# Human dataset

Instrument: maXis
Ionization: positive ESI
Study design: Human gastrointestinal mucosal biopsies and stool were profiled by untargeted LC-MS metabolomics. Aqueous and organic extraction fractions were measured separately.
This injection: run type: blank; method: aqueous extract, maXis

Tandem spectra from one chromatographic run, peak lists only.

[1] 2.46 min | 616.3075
peaks = [(113.108,0.09),(131.039,0.06),(133.056,0.63),(149.099,0.13),(169.156,0.20),(177.073,0.58),(178.075,0.08),(221.088,0.11),(229.148,0.13),(239.094,0.07),(327.124,0.06),(335.049,0.13),(339.173,0.21),(371.145,1.00),(372.147,0.22),(389.037,0.26),(431.134,0.08),(449.025,0.11),(453.112,0.08),(613.231,0.07),(614.245,0.06),(616.305,0.08)]

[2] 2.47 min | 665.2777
peaks = [(133.072,0.01),(169.156,0.01),(177.075,0.01),(189.121,0.01),(229.148,0.01),(256.873,0.01),(337.107,0.01),(345.100,0.01),(355.107,0.01),(363.080,0.01),(363.105,0.01),(385.117,0.01),(417.164,0.01),(435.051,0.02),(495.042,0.01),(497.128,0.26),(498.130,0.06),(499.127,0.04),(629.189,0.01),(663.210,0.02),(663.280,0.40),(665.278,1.00)]

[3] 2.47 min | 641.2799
peaks = [(123.051,0.02),(133.055,0.08),(147.082,0.02),(149.098,0.02),(155.065,0.03),(177.073,0.02),(221.088,0.02),(248.997,0.03),(289.034,0.02),(301.073,0.04),(339.142,0.03),(342.122,0.04),(355.113,0.06),(357.152,0.05),(359.009,0.03),(363.163,0.02),(365.054,0.02),(367.203,0.02),(377.118,0.03),(621.274,0.02),(639.261,0.21),(641.280,1.00)]

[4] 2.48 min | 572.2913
peaks = [(133.056,0.75),(148.990,0.90),(149.098,0.17),(169.157,0.13),(177.072,0.60),(205.039,0.17),(206.044,0.08),(221.090,0.09),(229.149,0.11),(239.094,0.11),(279.097,0.20),(283.111,0.11),(293.141,0.09),(295.122,0.12),(297.172,0.11),(301.073,0.21),(327.130,1.00),(328.131,0.17),(345.020,0.23),(347.017,0.09),(405.008,0.16),(409.096,0.12)]

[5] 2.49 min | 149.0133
peaks = [(75.901,0.09),(91.045,0.14),(93.026,0.08),(105.947,0.12),(106.061,0.08),(107.076,0.06),(115.043,0.04),(116.056,0.08),(119.078,0.08),(121.019,0.76),(121.092,0.08),(122.024,0.10),(122.066,0.05),(123.023,0.09),(123.957,0.06),(131.076,0.06),(132.090,0.09),(133.951,0.13),(134.948,0.07),(147.109,0.13),(149.013,1.00)]

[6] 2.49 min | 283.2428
peaks = [(93.063,0.37),(95.078,0.32),(97.057,0.33),(97.094,0.18),(107.078,0.86),(109.093,0.40),(111.071,0.24),(121.092,0.64),(125.088,0.21),(135.106,1.00),(136.110,0.15),(139.102,0.19),(149.121,0.94),(150.016,0.19),(151.016,0.20),(153.116,0.37),(163.135,0.59),(167.129,0.18),(177.150,0.26),(191.165,0.17),(195.158,0.16),(247.226,0.15)]

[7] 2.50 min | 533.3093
peaks = [(149.121,0.02),(363.044,0.02),(365.134,0.81),(366.137,0.12),(367.133,0.04),(531.343,0.06),(533.309,1.00)]

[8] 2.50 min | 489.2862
peaks = [(321.111,1.00),(322.113,0.14),(323.109,0.05),(487.291,0.02),(487.323,0.03),(489.286,0.62)]

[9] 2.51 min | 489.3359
peaks = [(321.143,1.00),(322.146,0.14),(323.143,0.05),(487.372,0.08),(489.336,0.78)]

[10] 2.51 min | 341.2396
peaks = [(91.056,0.02),(107.095,0.04),(116.885,0.02),(121.096,0.02),(122.102,0.02),(123.120,0.02),(135.121,0.04),(141.075,0.02),(161.130,0.02),(174.142,0.02),(180.110,0.02),(185.020,0.02),(198.228,0.02),(215.152,0.02),(229.040,0.03),(235.027,0.02),(240.235,0.02),(242.060,0.02),(301.161,0.02),(337.211,0.04),(339.263,0.02),(341.239,1.00)]

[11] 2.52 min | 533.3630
peaks = [(365.171,0.19),(366.172,0.04),(531.365,1.00),(533.365,0.46)]

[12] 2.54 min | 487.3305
peaks = [(257.050,0.01),(321.138,0.06),(322.143,0.01),(441.322,0.02),(442.328,0.01),(485.285,0.01),(485.346,0.01),(487.331,1.00)]

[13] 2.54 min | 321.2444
peaks = [(94.038,0.28),(107.089,0.52),(119.089,0.46),(127.975,0.31),(133.100,0.31),(138.142,0.31),(145.067,0.45),(149.026,0.58),(152.940,0.29),(159.117,0.43),(179.146,0.35),(184.966,0.34),(201.164,0.46),(231.178,0.31),(240.728,0.29),(276.232,0.35),(277.042,0.35),(277.263,0.38),(287.239,0.65),(305.127,0.35),(319.315,1.00),(321.246,0.79)]

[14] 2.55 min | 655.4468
peaks = [(133.087,0.04),(149.135,0.03),(177.114,0.03),(199.145,0.03),(213.063,0.03),(327.240,0.04),(353.182,0.02),(354.182,0.03),(355.191,0.03),(357.154,0.04),(371.189,0.06),(373.196,0.03),(374.309,0.03),(377.217,0.05),(463.246,0.03),(485.190,0.03),(503.272,0.02),(652.425,0.04),(652.490,0.03),(653.386,0.04),(653.439,0.06),(655.446,1.00)]

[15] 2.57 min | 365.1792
peaks = [(178.954,0.07),(178.991,1.00),(179.991,0.11),(180.987,0.08),(192.969,0.12),(194.985,0.79),(195.985,0.10),(196.967,0.09),(197.000,0.45),(198.001,0.07),(198.984,0.05),(210.979,0.33),(211.979,0.06),(212.994,0.45),(213.994,0.07),(214.973,0.08),(228.988,0.49),(229.988,0.08),(230.987,0.05),(246.997,0.08),(363.316,0.03),(363.351,0.08)]

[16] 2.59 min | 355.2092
peaks = [(93.956,0.01),(95.078,0.01),(109.089,0.01),(121.086,0.01),(131.074,0.01),(133.052,0.01),(135.104,0.01),(147.100,0.01),(156.162,0.01),(182.111,0.01),(199.093,0.01),(221.161,0.01),(228.040,0.01),(288.976,0.01),(296.296,0.01),(310.313,0.01),(311.257,0.01),(318.257,0.01),(337.173,0.01),(353.183,0.01),(353.215,0.01),(355.209,1.00)]

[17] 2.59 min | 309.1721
peaks = [(107.076,0.48),(135.055,0.26),(149.010,0.30),(152.053,0.30),(152.088,0.34),(156.045,0.29),(160.977,0.30),(161.967,0.25),(163.130,0.25),(177.183,0.28),(199.093,0.28),(203.002,0.31),(207.049,0.25),(209.162,0.40),(210.144,0.26),(211.032,0.34),(220.102,0.26),(238.043,0.32),(273.205,0.26),(307.278,0.73),(307.342,0.36),(309.173,1.00)]

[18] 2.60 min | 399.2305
peaks = [(96.034,0.02),(115.951,0.03),(117.948,0.02),(129.005,0.03),(135.102,0.05),(149.131,0.02),(170.986,0.03),(178.982,0.02),(188.997,0.03),(229.899,0.02),(233.057,0.04),(246.891,0.02),(283.237,0.02),(287.093,0.05),(296.261,0.04),(309.249,0.03),(311.260,0.14),(312.266,0.05),(315.125,0.05),(329.926,0.02),(397.316,0.05),(399.231,1.00)]

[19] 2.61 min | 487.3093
peaks = [(93.060,0.03),(95.074,0.03),(107.073,0.04),(133.052,0.03),(149.118,0.03),(165.074,0.03),(185.095,0.05),(192.974,0.03),(237.173,0.03),(245.072,0.03),(279.051,0.03),(282.100,0.03),(315.155,0.03),(320.876,0.03),(321.103,0.18),(325.145,0.03),(357.171,0.03),(382.344,0.03),(485.259,0.15),(485.296,0.08),(485.757,0.11),(487.308,1.00)]

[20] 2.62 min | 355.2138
peaks = [(95.077,0.14),(107.076,0.10),(110.093,0.05),(121.090,0.07),(122.094,0.06),(127.099,0.04),(131.073,0.08),(135.102,0.07),(136.110,0.04),(149.119,0.05),(153.112,0.04),(163.131,0.05),(165.111,0.07),(177.147,0.05),(195.094,0.04),(237.194,0.05),(252.959,0.05),(308.275,0.07),(311.262,0.10),(336.271,0.05),(353.241,0.04),(355.213,1.00)]

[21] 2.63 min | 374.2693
peaks = [(107.078,0.03),(121.956,0.03),(132.981,0.03),(144.072,0.02),(144.969,0.04),(147.100,0.02),(147.178,0.02),(162.963,0.03),(180.959,0.02),(204.156,0.03),(218.177,0.02),(231.098,0.03),(252.964,0.03),(270.961,0.02),(283.239,0.03),(284.241,0.05),(325.063,0.03),(329.222,0.04),(371.240,0.03),(372.243,0.07),(372.328,0.16),(374.269,1.00)]

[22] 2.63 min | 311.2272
peaks = [(93.065,0.42),(120.984,0.46),(121.093,0.23),(122.003,0.47),(122.999,1.00),(123.106,0.24),(123.996,0.22),(135.106,0.25),(136.997,0.54),(137.997,0.21),(138.993,0.97),(149.121,0.22),(152.992,0.23),(153.990,0.23),(154.989,0.45),(157.002,0.36),(161.083,0.29),(172.997,0.45),(205.179,0.20),(207.084,0.23),(241.088,0.26),(311.227,1.00)]

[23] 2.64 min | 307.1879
peaks = [(104.974,0.07),(118.988,0.13),(119.988,0.02),(121.004,1.00),(122.004,0.09),(122.983,0.06),(123.001,0.05),(136.998,0.97),(137.998,0.09),(138.977,0.05),(138.994,0.05),(139.012,0.03),(152.991,0.47),(153.992,0.06),(155.007,0.20),(156.986,0.03),(171.000,0.38),(172.001,0.03),(205.091,0.10),(221.085,0.04),(223.100,0.10),(239.094,0.06)]

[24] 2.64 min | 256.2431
peaks = [(93.060,0.04),(97.054,0.04),(102.084,0.03),(105.060,0.03),(107.076,0.03),(116.095,0.07),(133.039,0.63),(134.039,0.06),(135.017,0.04),(135.107,0.03),(143.072,0.03),(145.052,0.03),(148.858,0.03),(149.033,0.96),(150.031,0.07),(167.042,0.21),(168.046,0.08),(177.150,0.03),(183.101,0.03),(190.872,0.03),(196.189,0.03),(256.243,1.00)]

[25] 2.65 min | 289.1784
peaks = [(104.974,0.14),(105.974,0.03),(118.988,0.24),(119.989,0.03),(121.004,0.87),(122.004,0.10),(122.983,0.10),(123.002,0.06),(136.997,1.00),(137.999,0.10),(138.977,0.08),(138.994,0.05),(139.014,0.03),(152.991,0.52),(153.992,0.09),(155.007,0.23),(156.007,0.04),(156.986,0.05),(171.000,0.36),(172.001,0.08),(205.091,0.04),(223.099,0.03)]

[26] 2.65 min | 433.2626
peaks = [(153.009,0.15),(164.973,0.37),(178.986,1.00),(179.987,0.27),(180.964,0.47),(182.963,0.16),(194.981,0.81),(195.981,0.16),(196.960,0.25),(196.995,0.50),(198.977,0.22),(210.975,0.30),(212.990,0.32),(214.969,0.25),(228.983,0.62),(267.067,0.20),(339.199,0.41),(340.202,0.34),(341.200,0.52),(342.202,0.20),(431.258,0.43),(433.262,0.33)]

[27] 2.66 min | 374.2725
peaks = [(116.057,0.07),(120.070,0.05),(130.990,0.05),(138.990,0.05),(142.987,0.07),(152.991,0.06),(228.978,0.06),(238.951,0.05),(239.984,0.05),(244.940,0.06),(252.996,0.05),(254.979,0.06),(255.980,0.05),(256.212,0.05),(266.971,0.05),(270.968,0.05),(272.962,0.05),(283.239,0.11),(319.034,0.06),(372.246,0.11),(372.329,0.25),(374.272,1.00)]

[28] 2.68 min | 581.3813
peaks = [(91.050,0.03),(105.066,0.03),(133.082,0.03),(143.080,0.04),(171.130,0.02),(177.104,0.04),(181.043,0.02),(219.171,0.02),(221.153,0.03),(242.242,0.02),(277.203,0.03),(301.130,0.03),(302.136,0.03),(309.192,0.02),(363.162,0.02),(425.159,0.02),(501.359,0.04),(578.365,0.05),(579.363,0.20),(579.453,0.03),(579.836,0.03),(581.381,1.00)]

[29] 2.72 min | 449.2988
peaks = [(133.106,0.01),(135.121,0.01),(149.025,0.01),(150.027,0.01),(158.111,0.01),(201.129,0.01),(279.115,0.01),(283.265,0.01),(345.249,0.04),(346.256,0.01),(403.292,0.23),(404.296,0.04),(405.300,0.01),(446.324,0.01),(446.406,0.01),(446.448,0.01),(447.311,0.01),(447.339,0.01),(447.434,0.01),(449.299,1.00)]

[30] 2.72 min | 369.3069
peaks = [(123.120,0.03),(134.110,0.03),(224.118,0.03),(236.240,0.02),(240.207,0.03),(267.004,0.03),(268.272,0.05),(283.269,0.05),(286.054,0.03),(303.121,0.03),(311.189,0.03),(311.299,0.03),(322.324,0.03),(324.336,0.22),(325.333,0.04),(327.238,0.05),(328.242,0.06),(338.190,0.02),(352.361,0.03),(353.319,0.03),(367.236,0.03),(369.306,1.00)]

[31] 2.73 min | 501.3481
peaks = [(164.989,0.02),(179.006,0.05),(180.985,0.02),(195.001,0.04),(197.016,0.02),(213.012,0.03),(329.124,0.03),(339.237,1.00),(340.239,0.23),(341.236,0.08),(399.204,0.05),(400.206,0.02),(415.236,0.08),(416.238,0.02),(433.310,0.02),(469.284,0.02),(483.337,0.06),(484.340,0.02),(485.317,0.07),(486.318,0.03),(499.374,0.10),(501.349,0.25)]

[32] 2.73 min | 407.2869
peaks = [(105.076,0.03),(142.167,0.03),(143.070,0.03),(144.060,0.03),(149.031,0.05),(149.137,0.04),(167.045,0.04),(207.050,0.03),(225.140,0.03),(255.241,0.03),(281.181,0.09),(295.160,0.11),(350.392,0.05),(374.318,0.03),(375.326,0.03),(404.408,0.04),(405.194,0.03),(405.271,0.08),(405.310,0.06),(405.349,0.07),(405.431,0.60),(407.286,1.00)]

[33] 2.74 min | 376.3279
peaks = [(59.917,0.10),(95.089,0.09),(107.077,0.09),(131.096,0.08),(132.111,0.08),(135.098,0.08),(138.067,0.08),(140.035,0.10),(147.092,0.09),(153.023,0.15),(161.133,0.12),(197.007,0.09),(208.954,0.08),(213.124,0.08),(223.080,0.10),(233.155,0.13),(317.937,0.10),(332.271,0.12),(344.983,0.10),(356.279,0.09),(374.388,1.00),(376.326,0.38)]

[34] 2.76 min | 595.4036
peaks = [(149.129,0.01),(150.131,0.01),(259.109,0.17),(260.114,0.01),(593.360,0.01),(593.397,0.01),(595.405,1.00)]

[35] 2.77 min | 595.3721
peaks = [(259.095,0.27),(260.100,0.03),(425.147,0.01),(592.366,0.01),(593.356,0.01),(595.373,1.00)]

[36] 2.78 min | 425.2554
peaks = [(109.093,0.02),(140.984,0.02),(149.009,0.02),(167.092,0.03),(189.008,0.02),(195.117,0.02),(211.151,0.02),(240.254,0.02),(262.249,0.02),(276.062,0.01),(301.114,0.02),(305.114,0.01),(314.181,0.01),(315.096,0.09),(316.098,0.02),(324.299,0.02),(381.209,0.02),(422.377,0.02),(423.239,0.04),(423.272,0.03),(423.346,0.02),(425.255,1.00)]

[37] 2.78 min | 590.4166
peaks = [(91.051,0.14),(93.065,0.15),(107.076,0.13),(109.091,0.22),(147.105,0.26),(149.120,1.00),(150.124,0.17),(163.137,0.15),(175.136,0.14),(187.100,0.18),(189.151,0.23),(330.108,0.14),(333.264,0.13),(425.151,0.24),(463.266,0.12),(465.326,0.15),(477.269,0.13),(489.354,0.14),(555.361,0.16),(587.357,0.28),(587.398,0.18),(588.371,0.39)]

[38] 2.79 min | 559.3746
peaks = [(112.075,0.07),(114.088,0.06),(133.084,0.06),(149.122,0.10),(163.101,0.07),(217.170,0.08),(218.031,0.07),(223.165,0.11),(275.215,0.08),(282.203,0.14),(299.240,0.07),(301.184,0.19),(307.100,0.06),(378.261,0.07),(389.166,0.11),(393.126,0.06),(556.348,0.07),(556.456,0.09),(557.327,0.27),(557.360,0.23),(557.820,0.13),(559.374,1.00)]

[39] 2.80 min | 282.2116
peaks = [(102.087,0.11),(106.061,0.06),(116.103,0.04),(130.118,0.03),(134.092,0.95),(135.095,0.13),(144.133,0.04),(148.109,0.02),(149.020,0.02),(158.150,0.06),(169.083,0.04),(170.091,0.04),(172.163,0.05),(186.180,0.03),(200.195,0.03),(210.120,0.14),(211.126,0.21),(212.128,0.04),(214.208,0.03),(228.223,0.02),(282.212,1.00)]

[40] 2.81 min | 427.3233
peaks = [(95.080,0.03),(144.099,0.02),(149.127,0.02),(177.156,0.02),(210.080,0.03),(261.065,0.03),(301.130,0.02),(309.264,0.02),(311.284,0.08),(314.209,0.02),(324.313,0.05),(326.988,0.02),(339.223,0.03),(339.310,0.02),(366.292,0.02),(369.253,0.02),(410.421,0.03),(424.375,0.04),(425.270,0.12),(425.309,0.09),(425.386,0.03),(427.322,1.00)]

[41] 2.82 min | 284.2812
peaks = [(93.063,0.03),(95.082,0.02),(102.086,0.06),(106.059,0.03),(116.100,0.04),(130.114,0.03),(131.079,0.03),(134.090,0.29),(135.092,0.06),(144.132,0.03),(158.150,0.03),(163.141,0.03),(192.862,0.03),(200.192,0.03),(210.117,0.04),(210.870,0.03),(211.123,0.06),(233.887,0.03),(243.870,0.03),(268.967,0.03),(282.208,0.23),(284.281,1.00)]

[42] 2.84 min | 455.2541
peaks = [(133.078,0.10),(141.119,0.08),(149.013,0.07),(149.127,0.07),(151.137,0.05),(153.077,0.06),(170.997,0.06),(189.007,0.08),(251.054,0.04),(283.160,0.05),(315.141,0.35),(329.119,0.08),(330.119,0.07),(364.341,0.05),(421.416,0.05),(439.336,0.06),(452.350,0.05),(452.400,0.08),(453.292,0.09),(453.334,0.15),(453.402,0.08),(455.254,1.00)]

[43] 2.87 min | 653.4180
peaks = [(95.078,0.05),(105.063,0.06),(107.080,0.05),(109.094,0.05),(121.093,0.07),(133.093,0.04),(137.129,0.04),(147.110,0.10),(149.123,0.26),(166.080,0.04),(177.101,0.08),(187.099,0.04),(207.049,0.04),(213.096,0.04),(311.273,0.11),(312.273,0.05),(415.003,0.05),(616.353,0.04),(650.382,0.10),(650.427,0.07),(651.399,1.00),(653.416,0.46)]

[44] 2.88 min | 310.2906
peaks = [(95.079,1.00),(97.059,0.97),(107.079,0.73),(109.095,0.85),(111.071,0.56),(111.114,0.57),(120.077,0.55),(122.096,0.65),(123.113,0.42),(137.122,0.47),(139.103,0.54),(146.066,0.49),(149.016,0.51),(149.123,0.98),(205.180,0.44),(207.052,0.59),(209.117,0.70),(254.235,0.41),(275.255,0.89),(294.723,0.44),(308.305,0.54),(310.289,0.50)]

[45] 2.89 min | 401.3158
peaks = [(109.093,0.18),(117.956,0.11),(121.094,0.11),(135.109,0.13),(149.086,0.15),(157.090,0.14),(163.102,0.10),(175.101,0.18),(233.067,0.29),(245.928,0.11),(257.214,0.11),(283.243,0.13),(296.272,0.13),(311.276,0.55),(365.298,0.16),(383.305,0.26),(384.304,0.11),(393.942,0.14),(399.208,0.15),(399.245,1.00),(399.280,0.22),(401.315,0.52)]

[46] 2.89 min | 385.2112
peaks = [(105.063,0.07),(125.018,0.07),(134.060,0.11),(136.997,0.10),(137.121,0.07),(141.057,0.07),(149.122,0.08),(164.955,0.08),(170.991,0.08),(190.149,0.07),(198.085,0.09),(217.032,0.11),(233.131,0.09),(257.139,0.11),(287.108,0.25),(296.315,0.17),(338.324,0.10),(382.418,0.10),(383.259,0.17),(383.290,0.12),(383.423,0.11),(385.212,1.00)]

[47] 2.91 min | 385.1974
peaks = [(93.067,0.05),(95.076,0.08),(105.027,0.05),(111.070,0.05),(121.003,0.05),(152.988,0.08),(170.998,0.05),(176.970,0.06),(202.076,0.06),(203.163,0.06),(215.119,0.10),(227.078,0.05),(251.121,0.06),(257.124,0.07),(258.098,0.05),(258.134,0.08),(267.146,0.06),(287.097,0.20),(296.300,0.12),(313.184,0.06),(383.273,0.09),(385.199,1.00)]

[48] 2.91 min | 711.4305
peaks = [(107.073,0.02),(117.078,0.01),(133.089,0.01),(141.079,0.01),(149.119,0.02),(171.120,0.01),(223.035,0.01),(283.236,0.01),(316.195,0.01),(347.131,0.02),(353.220,0.01),(353.269,0.02),(371.206,0.01),(385.196,0.02),(430.205,0.01),(541.205,0.01),(628.320,0.01),(708.440,0.01),(709.100,0.01),(709.284,0.01),(709.408,0.07),(711.430,1.00)]

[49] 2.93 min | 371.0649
peaks = [(105.059,0.09),(149.032,0.10),(169.016,0.09),(251.942,0.11),(252.938,0.10),(264.994,0.14),(266.974,0.52),(267.974,0.15),(268.952,0.19),(269.953,0.15),(281.025,0.26),(283.237,0.12),(284.980,0.76),(285.980,0.25),(286.977,0.16),(300.033,0.13),(301.030,0.10),(324.296,0.34),(355.035,0.10),(368.389,1.00),(369.234,0.21),(369.390,0.51)]

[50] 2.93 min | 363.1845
peaks = [(121.016,0.08),(149.009,1.00),(150.012,0.15),(178.984,0.68),(179.984,0.10),(192.998,0.84),(193.998,0.15),(194.976,0.40),(195.976,0.16),(196.992,0.38),(197.994,0.07),(208.991,0.53),(210.970,0.31),(211.006,0.89),(211.971,0.08),(212.006,0.17),(212.986,0.32),(227.000,0.68),(228.000,0.15),(228.979,0.44),(229.980,0.12),(246.988,0.08)]

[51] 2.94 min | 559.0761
peaks = [(207.010,0.08),(208.010,0.07),(223.040,0.11),(224.040,0.11),(225.038,0.17),(282.025,0.11),(284.980,0.07),(285.984,0.13),(286.980,0.10),(287.983,0.08),(299.033,0.18),(300.035,0.09),(301.030,0.19),(302.035,0.07),(356.036,0.10),(357.034,0.13),(358.032,0.09),(393.115,0.11),(556.336,0.10),(557.350,0.27),(557.458,0.11),(559.076,1.00)]

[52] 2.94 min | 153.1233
peaks = [(55.083,0.03),(59.931,0.05),(83.940,0.04),(84.967,0.03),(92.899,0.03),(96.070,0.02),(96.880,0.05),(97.070,0.03),(98.071,0.07),(105.057,0.03),(110.035,0.04),(111.053,0.03),(111.080,0.16),(112.085,0.03),(125.095,0.07),(125.974,0.03),(135.053,0.04),(135.074,0.03),(137.096,0.03),(138.104,0.03),(151.107,0.03),(153.124,1.00)]

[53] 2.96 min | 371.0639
peaks = [(107.061,0.07),(134.087,0.08),(146.082,0.08),(147.110,0.08),(253.014,0.08),(260.742,0.07),(264.994,0.10),(266.974,0.13),(268.238,0.23),(268.953,0.14),(283.234,0.38),(284.236,0.11),(284.982,0.16),(285.982,0.19),(286.985,0.10),(302.910,0.07),(324.292,0.21),(325.294,0.20),(368.388,1.00),(369.229,0.21),(369.257,0.21),(369.392,0.65)]

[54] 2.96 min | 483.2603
peaks = [(149.011,0.06),(188.997,0.08),(195.118,0.36),(196.119,0.07),(197.129,0.05),(239.126,0.05),(255.156,0.05),(319.086,0.05),(329.138,0.13),(330.144,0.06),(343.116,0.25),(344.119,0.10),(345.130,0.10),(424.365,0.05),(462.372,0.05),(480.376,0.04),(480.427,0.05),(481.212,0.08),(481.271,0.15),(481.313,0.17),(481.420,0.04),(483.260,1.00)]

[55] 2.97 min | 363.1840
peaks = [(103.028,0.09),(121.005,0.12),(136.093,0.09),(136.996,0.19),(149.007,1.00),(170.997,0.10),(177.112,0.12),(178.982,0.20),(192.995,0.11),(196.994,0.16),(210.966,0.11),(212.982,0.11),(227.002,0.09),(228.978,0.15),(298.251,0.11),(308.271,0.12),(330.212,0.09),(341.125,0.10),(341.210,0.09),(360.320,0.15),(361.192,0.10),(361.274,0.16)]

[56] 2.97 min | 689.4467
peaks = [(109.090,0.07),(139.104,0.04),(149.116,0.10),(150.117,0.04),(177.091,0.10),(211.076,0.07),(283.154,0.05),(297.057,0.06),(338.155,0.05),(408.278,0.04),(420.289,0.04),(519.241,0.11),(520.245,0.07),(525.259,0.05),(531.404,0.04),(547.441,0.04),(600.402,0.05),(605.370,0.05),(687.393,0.20),(687.548,0.05),(687.882,0.05),(689.444,1.00)]

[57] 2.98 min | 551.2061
peaks = [(95.074,0.06),(99.035,0.05),(109.090,0.06),(133.072,0.07),(169.032,0.05),(169.139,0.05),(177.086,0.06),(211.070,0.05),(223.040,0.05),(225.017,0.05),(331.135,0.04),(381.112,0.14),(548.327,0.07),(548.371,0.06),(548.421,0.08),(548.448,0.06),(549.257,0.06),(549.323,0.18),(549.370,0.13),(549.424,0.04),(549.439,0.07),(551.206,1.00)]

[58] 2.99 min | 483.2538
peaks = [(133.070,0.03),(155.126,0.03),(170.987,0.05),(179.084,0.03),(188.995,0.16),(189.998,0.03),(195.113,0.30),(197.127,0.05),(239.119,0.05),(243.076,0.03),(257.010,0.04),(287.024,0.03),(329.134,0.25),(330.141,0.05),(343.112,0.38),(344.118,0.13),(345.125,0.07),(452.546,0.03),(480.283,0.06),(481.207,0.08),(481.308,0.12),(483.254,1.00)]

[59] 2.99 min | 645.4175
peaks = [(109.090,0.08),(133.071,0.08),(149.114,0.09),(189.137,0.07),(201.040,0.06),(297.209,0.07),(316.078,0.06),(334.265,0.07),(349.181,0.08),(401.207,0.07),(474.268,0.08),(475.221,0.09),(476.217,0.17),(477.185,0.07),(523.265,0.07),(555.435,0.06),(642.374,0.09),(642.866,0.09),(643.354,0.27),(643.471,0.13),(643.849,0.08),(645.417,1.00)]

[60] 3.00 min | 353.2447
peaks = [(95.078,0.12),(97.039,0.09),(99.053,0.31),(101.030,0.12),(116.092,0.13),(117.061,0.09),(129.119,0.09),(131.074,0.15),(133.085,0.13),(137.115,0.17),(151.103,0.09),(160.049,0.10),(167.124,0.09),(176.925,0.09),(198.164,0.13),(230.116,0.10),(246.109,0.09),(294.286,0.09),(309.200,0.09),(312.291,1.00),(313.293,0.27),(351.189,0.10)]
